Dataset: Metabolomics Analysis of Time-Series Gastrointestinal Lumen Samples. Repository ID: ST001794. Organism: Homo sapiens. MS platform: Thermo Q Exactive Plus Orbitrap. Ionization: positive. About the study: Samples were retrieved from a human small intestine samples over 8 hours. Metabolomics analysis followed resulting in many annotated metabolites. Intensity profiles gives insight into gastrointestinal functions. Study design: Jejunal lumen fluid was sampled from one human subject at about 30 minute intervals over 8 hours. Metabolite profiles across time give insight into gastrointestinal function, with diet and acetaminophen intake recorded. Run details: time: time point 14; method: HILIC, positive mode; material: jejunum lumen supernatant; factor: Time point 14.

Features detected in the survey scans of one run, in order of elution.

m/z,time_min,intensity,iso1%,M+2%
102.1280,1.81,1.3e6,-,-
388.2552,1.81,3.9e5,-,-
156.1023,1.81,2.6e5,-,-
276.1194,1.82,7.1e5,-,-
262.0386,1.82,5.9e5,16,-
259.0930,1.82,4.4e5,-,-
239.1493,1.82,3.7e5,-,-
304.1511,1.82,2.7e5,-,-
280.1186,1.83,4.2e5,17,-
230.1029,1.84,1.9e6,12,-
275.1607,1.84,1.1e6,13,-
230.1408,1.84,3.2e5,-,-
61.0400,1.86,4.9e5,-,-
300.1561,1.87,7.4e5,11,-
101.0793,1.87,5.9e5,-,-
261.1240,1.87,4.6e5,21,-
123.1004,1.88,8.5e5,-,-
559.2023,1.88,7.4e5,30,-
139.0505,1.88,6.0e5,-,-
121.0399,1.88,4.1e5,-,-
211.1081,1.88,3.4e5,-,-
554.2471,1.88,3.2e5,-,-
78.5411,1.88,3.0e5,-,-
67.2769,1.88,2.9e5,-,-
310.0750,1.89,4.5e5,19,-
293.1138,1.89,6.9e5,19,12
338.1716,1.89,3.7e5,-,-
104.0708,1.90,2.8e5,-,-
60.0447,1.91,8.0e5,-,-
208.0972,1.91,2.5e5,-,-
124.0872,1.92,4.2e5,-,-
214.1511,1.93,2.8e5,-,-
102.1279,1.94,1.3e6,-,-
222.0767,1.94,6.0e5,-,-
464.1822,1.94,2.4e5,16,-
214.0341,1.95,5.7e5,12,-
207.0657,1.95,2.9e5,-,-
337.0855,1.96,2.6e5,27,-
126.0916,1.97,3.5e5,-,-
144.9825,1.98,1.5e6,5,-
346.0961,1.99,3.2e5,-,-
214.1467,1.99,5.7e5,-,-
74.0966,2.00,2.0e6,-,-
123.1004,2.00,8.0e5,-,-
311.1609,2.00,4.5e5,19,-
186.2221,2.00,3.9e5,16,-
160.0971,2.00,2.7e5,-,-
258.2798,2.02,3.6e5,-,-
241.1188,2.03,2.8e5,-,-
198.1771,2.04,2.4e5,-,-
583.2563,2.04,1.1e6,40,11
285.1815,2.04,6.1e5,16,-
157.0863,2.04,4.2e5,-,-
88.1122,2.05,8.2e5,-,-
309.1563,2.05,3.2e5,-,-
197.0927,2.05,3.1e5,-,-
74.0966,2.06,2.0e6,-,-
101.0793,2.06,5.7e5,-,-
214.0312,2.06,5.2e5,-,-
272.2338,2.06,4.8e5,18,-
182.0817,2.07,5.2e5,14,-
449.0757,2.08,5.6e5,18,-
286.1768,2.08,2.8e5,-,-
171.1019,2.08,2.6e5,-,-
200.0922,2.08,5.8e5,7,-
266.1242,2.08,4.0e5,-,-
294.1554,2.08,3.7e5,-,-
245.1500,2.09,3.6e5,-,-
305.1503,2.10,1.1e6,19,-
350.2082,2.10,3.8e5,22,-
214.0293,2.11,2.7e5,-,-
278.1031,2.11,2.6e5,-,-
230.2484,2.12,7.4e5,16,-
534.3649,2.14,4.3e5,35,-
60.0447,2.14,7.5e5,-,-
211.1081,2.14,2.9e5,9,-
102.1279,2.17,1.3e6,-,-
60.0447,2.18,8.7e5,-,-
214.1489,2.18,5.1e5,-,-
435.2609,2.19,2.7e5,-,-
214.0344,2.20,5.4e5,-,-
74.0966,2.21,1.9e6,-,-
250.1078,2.21,2.4e5,-,-
92.0371,2.21,2.7e5,-,-
61.0400,2.22,4.6e5,-,-
214.0297,2.22,4.0e5,-,-
153.0661,2.24,1.1e6,-,-
77.0387,2.24,1.6e6,-,-
88.1122,2.25,7.7e5,-,-
214.0710,2.25,2.8e5,-,-
214.1090,2.25,2.5e5,-,-
426.3222,2.26,3.0e5,-,-
309.1563,2.27,2.7e5,-,-
74.0966,2.27,1.9e6,-,-
214.1441,2.28,3.3e5,-,-
88.1123,2.29,8.4e5,-,-
134.0814,2.29,3.3e5,-,-
123.1000,2.30,1.1e6,-,-
102.1280,2.31,1.2e6,-,-
214.0315,2.31,5.6e5,-,-
202.1230,2.31,3.3e5,-,-
86.0602,2.32,1.5e6,4,-
328.3218,2.32,8.3e5,23,-
246.1129,2.32,2.4e5,-,-
77.0387,2.33,1.4e6,-,-
346.1981,2.33,1.2e6,18,-
146.0816,2.33,8.7e5,9,-
283.1295,2.33,6.8e5,11,-
449.0758,2.33,4.0e5,20,-
235.1810,2.33,2.8e5,-,-
214.1504,2.34,4.0e5,-,-
362.3062,2.36,2.8e5,33,-
583.2564,2.37,7.1e5,41,-
214.0349,2.37,5.0e5,-,-
158.1907,2.37,4.1e5,16,-
74.0966,2.38,2.0e6,7,-
102.1280,2.38,1.2e6,-,-
164.1438,2.38,1.2e6,12,-
144.1750,2.38,6.3e5,14,-
374.3638,2.38,8.1e5,22,-
214.1447,2.40,4.1e5,-,-
88.1123,2.41,7.9e5,-,-
180.1024,2.41,5.5e5,11,-
230.1031,2.41,4.0e5,-,-
396.1122,2.41,2.7e5,-,-
74.0966,2.41,1.8e6,-,-
160.0972,2.43,3.4e5,-,-
74.0966,2.44,1.9e6,-,-
102.1280,2.45,1.2e6,-,-
226.1080,2.45,9.7e5,13,-
188.1649,2.45,7.7e5,14,-
294.1191,2.45,2.4e5,-,-
60.0447,2.46,7.6e5,-,-
370.3325,2.46,2.5e5,-,-
232.0973,2.46,2.9e5,-,-
192.1388,2.47,3.8e5,17,-
255.0869,2.48,2.6e5,-,-
230.1183,2.49,7.6e5,-,-
198.1283,2.49,6.4e5,15,-
346.3324,2.49,6.3e5,25,-
378.1571,2.49,7.6e5,19,-
350.1258,2.49,4.2e5,-,-
92.0371,2.50,3.1e5,-,-
199.1081,2.51,2.7e5,-,-
168.0659,2.52,1.3e6,11,-
301.1402,2.52,1.2e6,15,-
262.1445,2.52,5.1e5,15,-
334.2749,2.52,3.0e5,-,-
242.1185,2.53,4.1e5,17,34
416.3168,2.55,4.2e5,-,-
191.1545,2.56,2.4e5,-,-
434.3273,2.56,3.8e5,27,-
101.0793,2.57,5.9e5,-,-
358.3688,2.58,1.6e6,20,-
381.1453,2.58,1.2e6,24,-
211.1083,2.58,3.7e5,-,-
60.0447,2.59,8.6e5,-,-
214.1443,2.61,4.0e5,-,-
118.0655,2.62,2.4e6,-,-
294.1707,2.62,6.9e5,16,-
232.1338,2.62,6.8e5,17,-
214.0337,2.62,5.7e5,-,-
130.1593,2.64,1.3e6,-,-
96.0446,2.64,1.1e6,-,-
88.1123,2.65,8.3e5,-,-
208.0973,2.65,4.1e5,-,-
184.1126,2.66,1.5e6,14,-
74.0966,2.67,1.9e6,-,-
131.1627,2.67,1.3e6,-,-
102.1280,2.67,1.3e6,-,-
135.1019,2.68,7.9e5,-,-
211.1701,2.68,3.3e5,-,-
330.3374,2.69,7.1e5,21,-
158.0816,2.70,1.0e6,10,-
228.1022,2.70,4.0e5,23,-
240.1238,2.70,3.1e5,-,-
180.1023,2.70,6.9e5,-,-
220.1336,2.70,4.1e5,8,-
140.0709,2.70,3.5e5,-,-
214.0305,2.71,4.7e5,11,-
148.1124,2.71,2.5e5,-,-
248.1286,2.72,9.1e5,13,-
431.3852,2.73,6.0e5,-,-
101.0793,2.73,5.6e5,-,-
178.1230,2.74,2.1e6,12,-
195.0657,2.74,7.3e5,12,-
214.1478,2.74,5.6e5,-,-
124.0872,2.74,3.8e5,-,-
237.1393,2.74,3.7e5,26,-
142.1594,2.74,3.0e5,-,-
77.0388,2.75,1.6e6,7,-
60.0447,2.75,7.0e5,-,-
197.0927,2.75,5.7e5,-,-
570.3109,2.76,1.5e6,36,-
199.1082,2.79,5.2e5,12,-
340.2602,2.81,2.8e5,24,-
102.1279,2.82,1.2e6,-,-
242.1505,2.82,9.2e5,10,-
287.2084,2.82,3.3e5,-,-
214.0710,2.82,2.6e5,-,-
88.1123,2.82,8.0e5,-,-
225.1236,2.82,3.7e5,-,-
216.1600,2.82,2.7e5,-,-
60.0447,2.83,7.6e5,-,-
197.1288,2.83,2.7e5,-,-
92.0371,2.85,2.8e5,-,-
61.0400,2.86,7.2e5,-,-
396.1926,2.86,4.6e5,28,-
372.3480,2.87,5.2e5,22,-
373.1165,2.87,2.7e5,26,-
77.0388,2.87,1.4e6,-,-
182.1003,2.87,3.5e5,-,-
216.1388,2.87,2.5e5,-,-
74.0966,2.88,1.8e6,-,-
214.1472,2.88,5.9e5,-,-
238.1464,2.88,3.5e5,-,-
160.1336,2.89,1.1e6,10,-
193.0882,2.89,3.0e5,-,-
60.0447,2.89,8.3e5,-,-
210.1148,2.89,5.8e5,-,-
124.0872,2.89,4.0e5,-,-
182.0817,2.90,2.5e5,-,-
338.3425,2.91,1.7e6,25,-
190.1230,2.91,1.4e6,15,-
88.1122,2.91,8.1e5,-,-
215.0703,2.91,4.1e5,-,-
247.1083,2.91,1.3e6,19,-
218.1180,2.91,1.3e6,16,-
223.1234,2.91,9.7e5,11,-
176.1187,2.91,4.1e5,-,-
62.0433,2.92,1.9e6,-,-
86.0602,2.92,3.1e5,-,-
214.0337,2.93,5.8e5,-,-
214.1503,2.93,4.4e5,-,-
398.3749,2.93,3.4e5,-,-
77.0388,2.94,1.5e6,-,-
259.1294,2.94,2.5e5,-,-
62.0369,2.95,1.3e6,-,-
150.0586,2.95,3.3e5,-,-
534.3470,2.95,7.8e5,-,-
274.2747,2.95,6.4e5,20,-
182.1908,2.96,1.4e6,14,-
170.0816,2.96,2.4e5,-,-
101.0793,2.97,6.2e5,-,-
253.1191,2.98,2.4e5,-,-
214.0355,2.99,4.4e5,-,-
102.1279,3.01,1.3e6,-,-
88.1123,3.01,8.6e5,-,-
257.1503,3.01,3.3e5,-,-
206.1183,3.01,3.0e5,-,-
214.1446,3.03,4.1e5,8,-
60.0447,3.04,7.9e5,-,-
210.0769,3.04,2.5e5,-,-
570.3109,3.05,1.8e6,35,7
147.0443,3.05,4.8e5,14,-
92.0371,3.05,4.2e5,-,-
396.1926,3.05,5.0e5,-,-
222.1131,3.05,3.8e5,-,-
373.1167,3.05,3.7e5,23,-
101.0793,3.07,5.7e5,-,-
160.0760,3.07,3.0e5,10,-
217.0686,3.08,6.3e5,11,-
207.1787,3.08,2.8e5,-,-
88.1123,3.10,7.9e5,-,-
74.0966,3.11,1.8e6,-,-
279.1711,3.12,9.8e5,20,-
134.0967,3.12,9.5e5,-,-
148.1124,3.12,3.9e5,9,-
74.0966,3.14,1.7e6,-,-
88.1123,3.14,7.7e5,-,-
135.1020,3.14,6.5e5,-,-
431.3850,3.14,5.2e5,31,-
182.0818,3.14,3.1e5,-,-
229.0691,3.15,2.5e5,-,-
214.1226,3.15,2.4e5,-,-
74.0966,3.17,1.7e6,-,-
61.0400,3.17,1.3e6,-,-
214.1454,3.17,5.1e5,-,-
202.1443,3.17,9.1e5,14,-
214.0331,3.18,5.3e5,-,-
77.0388,3.19,1.6e6,-,-
230.1030,3.19,1.2e6,16,-
185.0925,3.19,3.2e5,-,-
88.1123,3.21,7.7e5,-,-
224.0923,3.21,4.8e5,-,-
214.1444,3.22,3.2e5,-,-
101.0793,3.23,5.6e5,-,-
166.0867,3.23,3.0e5,-,-
132.1022,3.24,1.5e6,7,-
146.1179,3.24,1.3e6,-,-
202.1230,3.24,2.9e5,25,-
214.0368,3.24,2.3e5,-,-
119.0688,3.26,2.8e5,-,-
91.0694,3.28,1.2e6,-,-
344.3168,3.28,4.4e5,-,-
204.1025,3.28,1.6e6,14,-
79.0214,3.28,2.8e5,-,-
426.3587,3.29,8.8e5,29,-
605.3348,3.29,3.5e5,34,-
173.1078,3.29,2.8e5,-,-
87.0443,3.30,1.2e6,-,-
118.0655,3.31,2.3e6,-,-
162.1029,3.31,4.4e5,-,-
149.1367,3.31,3.0e5,-,-
91.0694,3.32,2.1e6,5,-
214.1227,3.32,4.4e5,-,-
214.1440,3.32,4.0e5,-,-
87.0442,3.32,1.5e6,6,-
178.1231,3.32,6.5e5,18,-
230.1183,3.32,2.8e5,-,-
214.0313,3.33,5.3e5,-,-
122.0908,3.33,3.6e5,-,-
137.1077,3.33,2.6e5,-,-
122.0715,3.34,4.1e5,-,-
124.0871,3.34,4.1e5,-,-
491.2285,3.34,2.7e5,-,-
86.0966,3.35,2.4e5,-,-
214.1501,3.36,3.9e5,-,-
185.0814,3.36,3.5e5,-,-
88.1123,3.36,8.5e5,-,-
431.3850,3.37,6.3e5,-,-
266.1029,3.37,6.1e5,17,-
107.0732,3.37,4.6e5,-,-
190.0866,3.37,4.2e5,-,-
191.0708,3.37,2.8e5,-,-
269.1501,3.37,2.4e5,-,-
101.0793,3.38,5.9e5,-,-
301.2856,3.38,2.7e5,-,-
123.0917,3.38,4.1e5,-,-
74.0966,3.39,1.8e6,-,-
102.1280,3.39,1.3e6,-,-
424.3430,3.39,4.3e5,38,-
230.1030,3.40,1.3e6,16,-
77.0388,3.42,1.6e6,-,-
214.0348,3.42,6.0e5,-,-
570.3107,3.42,2.8e5,-,-
74.0966,3.44,1.6e6,-,-
400.3432,3.44,3.3e5,24,-
224.0923,3.45,6.6e5,15,-
74.0966,3.46,1.7e6,-,-
77.0387,3.46,1.3e6,-,-
102.1280,3.46,1.3e6,-,-
214.1091,3.48,2.4e5,-,-
74.0966,3.49,1.7e6,-,-
398.3275,3.49,3.1e5,33,-
119.0688,3.49,2.5e5,-,-
77.0388,3.49,1.4e6,-,-
239.1032,3.49,3.0e5,-,-
431.3931,3.50,1.2e6,30,7
214.0314,3.50,5.9e5,-,-
214.1506,3.50,3.5e5,-,-
250.1446,3.50,2.7e5,14,-
319.1295,3.50,2.7e5,-,-
283.1225,3.51,4.9e5,-,-
135.0920,3.51,2.8e5,-,-
310.1505,3.52,1.1e6,12,-
287.0745,3.52,9.5e5,-,-
74.0966,3.54,1.6e6,-,-
296.1348,3.54,1.8e6,12,-
426.3587,3.54,4.3e5,25,-
301.0902,3.54,3.7e5,-,-
135.1019,3.55,7.5e5,-,-
324.1661,3.55,4.6e5,-,-
232.1338,3.56,3.5e5,27,-
164.1074,3.57,1.3e6,10,-
88.1123,3.57,8.1e5,-,-
195.0769,3.57,7.2e5,9,-
164.0532,3.57,4.6e5,8,-
77.0388,3.58,1.4e6,-,-
534.3470,3.58,3.2e5,-,-
271.1771,3.58,2.9e5,-,-
212.1036,3.59,1.9e6,10,-
226.1192,3.59,1.6e6,10,2
152.0710,3.59,1.5e6,-,-
209.0928,3.59,4.3e5,18,-
253.1191,3.59,3.2e5,-,-
259.2024,3.60,3.7e5,19,-
342.2648,3.60,2.8e5,-,-
116.1073,3.62,2.6e5,-,-
102.1280,3.63,1.3e6,-,-
120.0810,3.63,7.6e5,-,-
214.0305,3.63,5.3e5,-,-
214.1448,3.63,4.4e5,-,-
77.0388,3.64,1.5e6,-,-
220.1185,3.64,1.2e6,11,3
214.1478,3.64,5.9e5,-,-
245.0960,3.64,3.9e5,-,-
147.0920,3.64,2.4e5,-,-
118.0655,3.65,2.3e6,-,-
74.0966,3.65,1.8e6,-,-
134.0967,3.65,4.6e5,-,-
358.2960,3.65,1.2e6,21,-
166.1230,3.65,4.4e5,-,-
382.2961,3.66,6.4e5,23,-
120.0811,3.67,1.1e6,9,-
88.1123,3.68,8.5e5,-,-
403.3622,3.69,1.6e6,21,-
370.2961,3.69,9.4e5,19,-
184.1087,3.70,2.9e5,-,-
74.0966,3.72,1.6e6,-,-
